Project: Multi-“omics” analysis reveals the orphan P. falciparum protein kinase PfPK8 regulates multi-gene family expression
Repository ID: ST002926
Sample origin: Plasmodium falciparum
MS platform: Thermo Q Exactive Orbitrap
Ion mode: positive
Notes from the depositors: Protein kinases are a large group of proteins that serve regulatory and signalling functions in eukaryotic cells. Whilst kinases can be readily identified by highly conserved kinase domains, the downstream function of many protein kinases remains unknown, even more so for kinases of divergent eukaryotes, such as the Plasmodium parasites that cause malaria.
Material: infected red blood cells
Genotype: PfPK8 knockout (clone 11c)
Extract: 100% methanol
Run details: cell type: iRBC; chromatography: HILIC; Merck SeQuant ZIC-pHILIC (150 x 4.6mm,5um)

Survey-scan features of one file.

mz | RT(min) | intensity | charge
276.728 | 4.82 | 2.3e6 | 2
299.220 | 4.82 | 2.2e6 | -
243.170 | 4.82 | 1.9e6 | -
526.373 | 4.82 | 1.9e6 | 2
300.203 | 4.82 | 1.7e6 | -
358.233 | 4.82 | 1.6e6 | -
412.797 | 4.82 | 1.6e6 | -
340.259 | 4.83 | 7.2e7 | 2
453.343 | 4.83 | 4.6e7 | 1
530.282 | 4.83 | 1.6e7 | 1
470.370 | 4.83 | 8.6e6 | 1
476.250 | 4.83 | 8.1e6 | 1
456.245 | 4.83 | 1.7e6 | -
227.175 | 4.88 | 6.7e6 | -
371.265 | 4.88 | 3.5e6 | 1
259.165 | 4.90 | 4.3e6 | -
760.700 | 4.93 | 2.3e6 | -
338.341 | 4.98 | 5.6e6 | -
788.615 | 4.99 | 8.6e7 | -
790.623 | 4.99 | 1.2e7 | -
87.624 | 4.99 | 4.9e6 | -
376.342 | 5.01 | 1.6e7 | 1
331.284 | 5.01 | 1.2e7 | -
775.604 | 5.01 | 9.3e6 | -
359.315 | 5.01 | 8.2e6 | 1
313.273 | 5.01 | 3.3e6 | -
284.295 | 5.01 | 2.3e6 | -
87.511 | 5.01 | 1.8e6 | -
636.556 | 5.05 | 4.9e6 | -
760.438 | 5.05 | 3.8e6 | -
610.540 | 5.05 | 3.4e6 | -
634.540 | 5.05 | 3.1e6 | 1
87.176 | 5.05 | 1.7e6 | -
760.773 | 5.05 | 1.5e6 | -
764.602 | 5.07 | 2.2e6 | -
613.559 | 5.12 | 3.8e6 | -
660.556 | 5.12 | 2.1e6 | 1
760.470 | 5.12 | 2.0e6 | -
789.619 | 5.13 | 4.0e7 | -
87.624 | 5.13 | 4.8e6 | -
87.400 | 5.13 | 3.5e6 | -
212.095 | 5.15 | 5.6e6 | -
637.559 | 5.15 | 2.1e6 | -
145.097 | 5.15 | 1.8e6 | -
341.305 | 5.19 | 2.2e6 | -
87.511 | 5.19 | 1.6e6 | -
348.311 | 5.21 | 1.5e7 | 1
332.287 | 5.21 | 2.6e6 | -
612.556 | 5.36 | 9.1e6 | -
638.571 | 5.36 | 7.9e6 | -
87.735 | 5.43 | 2.1e6 | -
343.197 | 5.44 | 1.8e6 | -
87.400 | 5.58 | 2.9e6 | -
87.735 | 5.58 | 2.1e6 | -
760.702 | 5.61 | 1.8e6 | -
760.724 | 5.74 | 1.8e6 | -
639.575 | 5.77 | 3.5e6 | -
791.627 | 5.77 | 2.9e6 | -
87.735 | 5.77 | 2.0e6 | -
282.279 | 5.78 | 7.9e6 | 1
256.263 | 5.78 | 2.6e6 | 1
87.735 | 5.92 | 2.0e6 | -
640.586 | 6.02 | 5.1e6 | -
87.624 | 6.02 | 4.1e6 | -
87.735 | 6.02 | 2.0e6 | -
641.590 | 6.16 | 2.3e6 | -
87.735 | 6.18 | 1.8e6 | -
87.400 | 6.18 | 1.8e6 | -
417.198 | 6.71 | 3.4e6 | -
87.624 | 6.71 | 2.8e6 | -
87.624 | 6.82 | 2.1e6 | -
790.557 | 7.30 | 2.2e6 | 1
817.707 | 7.53 | 1.7e6 | -
813.684 | 7.57 | 1.9e7 | 1
815.698 | 7.57 | 1.3e7 | 1
787.669 | 7.57 | 5.4e6 | -
811.669 | 7.57 | 3.6e6 | 1
401.264 | 7.57 | 3.4e6 | 1
788.673 | 7.65 | 1.8e6 | -
785.653 | 7.67 | 2.2e6 | 1
731.606 | 7.68 | 5.1e6 | 1
215.175 | 7.68 | 3.0e6 | 1
703.575 | 7.72 | 3.7e7 | 1
701.559 | 7.72 | 3.2e6 | 1
689.559 | 7.72 | 3.1e6 | 1
243.170 | 7.73 | 5.1e6 | 1
441.344 | 7.73 | 3.8e6 | 1
675.543 | 7.73 | 3.5e6 | 1
300.290 | 7.73 | 1.6e6 | -
122.096 | 7.73 | 1.6e6 | -
216.159 | 7.75 | 2.9e6 | -
329.244 | 7.75 | 2.4e6 | -
387.249 | 7.76 | 7.5e7 | 1
613.417 | 7.76 | 2.9e6 | 1
442.325 | 7.76 | 2.7e6 | -
454.294 | 7.76 | 2.5e6 | -
524.371 | 7.76 | 2.5e6 | 1
522.355 | 7.76 | 2.5e6 | 1
480.308 | 7.76 | 2.0e6 | 1
601.336 | 7.76 | 1.6e6 | 1
